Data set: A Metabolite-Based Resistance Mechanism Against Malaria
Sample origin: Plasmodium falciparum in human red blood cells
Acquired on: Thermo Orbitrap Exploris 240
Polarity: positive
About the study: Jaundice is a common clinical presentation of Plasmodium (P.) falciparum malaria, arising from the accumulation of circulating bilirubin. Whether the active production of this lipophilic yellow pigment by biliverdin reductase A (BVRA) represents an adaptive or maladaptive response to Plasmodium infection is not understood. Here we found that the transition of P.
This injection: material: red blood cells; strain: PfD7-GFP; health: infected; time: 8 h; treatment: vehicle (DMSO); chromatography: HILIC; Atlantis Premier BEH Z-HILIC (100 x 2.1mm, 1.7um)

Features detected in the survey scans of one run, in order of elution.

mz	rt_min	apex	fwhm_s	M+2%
795.369	17.16	1.5e5	10	-
794.788	17.18	3.7e5	20	-
888.292	17.18	3.6e5	29	-
796.685	17.18	2.9e5	7	-
890.116	17.18	2.4e5	19	-
88.556	17.18	2.2e5	33	-
759.502	17.19	5.5e5	11	-
757.652	17.19	5.0e5	6	-
844.830	17.19	3.9e5	11	-
888.233	17.19	3.8e5	24	-
858.449	17.19	3.4e5	24	-
887.526	17.19	3.3e5	25	-
805.688	17.19	3.1e5	20	-
805.478	17.19	2.8e5	7	-
813.110	17.19	2.6e5	17	-
836.442	17.19	2.5e5	11	-
758.501	17.19	2.3e5	14	-
800.418	17.19	2.3e5	16	-
794.525	17.19	2.3e5	17	-
88.562	17.19	2.0e5	39	-
88.580	17.19	1.7e5	34	-
847.220	17.19	1.3e5	6	-
760.398	17.21	4.9e5	6	-
844.551	17.21	4.6e5	22	-
846.774	17.21	4.2e5	11	-
896.467	17.21	4.1e5	15	-
842.055	17.21	3.5e5	21	-
794.576	17.21	3.3e5	11	-
802.365	17.21	3.3e5	38	-
840.888	17.21	3.1e5	13	-
888.998	17.21	3.0e5	6	-
896.584	17.21	2.9e5	33	-
885.465	17.21	2.8e5	24	-
894.466	17.21	2.4e5	27	-
765.504	17.21	1.6e5	8	-
192.976	17.21	1.1e5	5	-
723.335	17.23	4.1e5	7	-
844.273	17.23	3.8e5	31	-
799.735	17.23	3.5e5	14	-
847.164	17.23	2.8e5	32	-
846.607	17.23	2.7e5	20	-
799.787	17.23	2.6e5	16	-
890.293	17.23	2.6e5	9	-
723.145	17.23	2.4e5	9	-
758.701	17.23	2.2e5	8	-
845.219	17.23	2.2e5	9	-
723.478	17.23	1.5e5	5	-
890.058	17.24	4.5e5	13	-
850.448	17.24	4.0e5	19	-
858.114	17.24	3.6e5	8	-
805.741	17.24	3.2e5	8	-
896.525	17.24	3.2e5	20	-
805.847	17.24	2.7e5	18	-
887.173	17.24	2.7e5	15	-
800.365	17.24	2.3e5	23	-
756.700	17.24	2.1e5	28	-
895.641	17.24	2.0e5	7	-
848.995	17.24	1.6e5	7	-
93.507	17.24	1.4e5	13	-
886.232	17.24	1.3e5	9	-
837.886	17.24	1.1e5	14	-
794.840	17.26	4.9e5	6	-
800.049	17.26	4.6e5	8	-
850.280	17.26	4.6e5	15	-
842.000	17.26	4.5e5	6	-
757.002	17.26	4.4e5	6	-
799.996	17.26	4.0e5	11	-
896.702	17.26	3.8e5	19	-
839.611	17.26	3.5e5	14	-
838.609	17.26	3.2e5	51	-
844.106	17.26	2.6e5	8	-
837.331	17.26	2.1e5	8	-
885.580	17.26	1.9e5	18	-
888.470	17.26	1.8e5	8	-
801.472	17.26	1.8e5	10	-
888.704	17.26	1.7e5	9	-
188.128	17.26	1.5e5	14	-
93.501	17.26	1.5e5	40	-
801.576	17.26	1.4e5	7	-
844.718	17.27	4.7e5	27	-
894.289	17.27	4.1e5	6	-
794.629	17.27	3.6e5	10	-
799.839	17.27	2.9e5	20	-
64.016	17.27	2.8e5	48	-
760.197	17.27	2.6e5	12	-
844.995	17.27	2.5e5	12	-
839.442	17.27	2.4e5	19	-
892.469	17.27	2.3e5	9	-
758.600	17.27	2.2e5	6	-
795.209	17.27	1.5e5	12	-
182.985	17.27	1.1e5	38	-
838.220	17.29	3.4e5	20	-
800.101	17.29	3.2e5	6	-
839.833	17.29	3.0e5	26	-
813.215	17.29	2.8e5	14	-
896.818	17.29	2.7e5	10	-
802.418	17.29	2.7e5	20	-
793.999	17.29	2.1e5	18	-
798.891	17.29	2.0e5	12	-
798.789	17.29	1.9e5	14	-
845.050	17.29	1.7e5	6	-
893.702	17.29	1.7e5	18	-
846.941	17.30	3.7e5	13	-
797.738	17.30	3.2e5	10	-
805.582	17.30	2.7e5	28	-
886.583	17.30	2.7e5	16	-
887.292	17.30	2.6e5	11	-
896.879	17.30	2.2e5	16	-
805.423	17.30	2.1e5	19	-
894.701	17.30	1.6e5	6	-
805.529	17.32	3.3e5	13	-
896.761	17.32	2.8e5	14	-
758.351	17.32	2.7e5	13	-
802.260	17.32	2.6e5	33	-
839.721	17.32	2.4e5	18	-
837.110	17.32	2.4e5	8	-
888.880	17.32	2.2e5	10	-
850.112	17.32	2.2e5	10	-
842.888	17.32	2.1e5	6	-
762.197	17.32	2.0e5	19	-
892.527	17.32	1.8e5	16	-
754.299	17.32	1.6e5	6	-
714.642	17.32	1.5e5	6	-
800.578	17.32	1.4e5	10	-
723.191	17.32	1.4e5	6	-
192.976	17.32	1.1e5	21	-
838.330	17.33	3.1e5	16	-
721.478	17.33	3.1e5	25	-
893.760	17.33	2.5e5	27	-
845.164	17.33	2.1e5	5	-
758.151	17.33	1.7e5	12	-
858.561	17.33	1.6e5	8	-
98.981	17.33	1.2e5	25	-
721.431	17.35	4.7e5	7	-
893.995	17.35	3.4e5	26	-
840.833	17.35	3.2e5	19	-
847.108	17.35	2.9e5	27	-
858.338	17.35	2.9e5	34	-
858.170	17.35	2.6e5	28	-
888.940	17.35	2.2e5	23	-
190.979	17.35	1.9e5	45	-
847.660	17.35	1.5e5	10	-
849.215	17.35	1.5e5	8	-
892.998	17.36	3.0e5	11	-
796.000	17.36	2.3e5	13	-
888.350	17.36	2.3e5	5	-
888.408	17.36	2.3e5	20	-
794.947	17.36	1.9e5	7	-
837.663	17.36	1.8e5	10	-
889.115	17.36	1.6e5	12	-
762.349	17.36	1.5e5	6	-
795.104	17.36	1.3e5	8	-
857.769	17.36	1.3e5	13	-
837.274	17.38	2.1e5	8	-
847.275	17.38	1.9e5	12	-
844.055	17.38	1.9e5	11	-
888.469	17.38	1.7e5	10	-
798.998	17.38	1.7e5	13	-
890.292	17.38	1.4e5	7	-
795.631	17.38	1.2e5	7	-
843.275	17.39	2.8e5	31	-
896.407	17.39	2.2e5	10	-
885.632	17.39	2.0e5	7	-
845.276	17.39	1.8e5	5	-
888.822	17.39	1.7e5	7	-
887.056	17.39	1.2e5	7	-
897.642	17.39	1.1e5	9	-
838.498	17.41	2.7e5	5	-
805.687	17.41	2.2e5	8	-
795.892	17.41	1.9e5	7	-
888.763	17.41	1.5e5	8	-
74.060	17.41	1.4e5	37	-
799.891	17.43	2.1e5	9	-
849.496	17.43	1.1e5	6	-
892.879	17.43	1.0e5	6	-
83.060	17.44	1.9e5	60	-
858.505	17.44	1.5e5	9	-
802.154	17.44	1.4e5	5	-
839.499	17.46	2.2e5	6	-
894.524	17.46	1.6e5	6	-
849.442	17.46	9.4e4	7	-
115.086	17.46	6.5e4	17	-
891.586	17.47	1.4e5	6	-
892.411	17.47	1.2e5	5	-
90.091	17.47	1.1e5	59	-
69.045	17.47	6.3e4	48	-
798.530	17.49	8.4e4	7	-
100.112	17.50	1.9e5	18	-
805.793	17.50	1.4e5	4	-
896.997	17.50	9.3e4	6	-
194.117	17.52	2.7e5	20	-
837.444	17.52	1.1e5	5	-
839.999	17.52	8.6e4	6	-
797.685	17.53	9.9e4	6	-
798.369	17.53	9.5e4	6	-
895.877	17.53	8.9e4	7	-
273.254	17.53	8.3e4	24	-
842.165	17.55	8.4e4	5	-
117.139	17.55	7.2e4	35	-
793.735	17.55	6.2e4	8	-
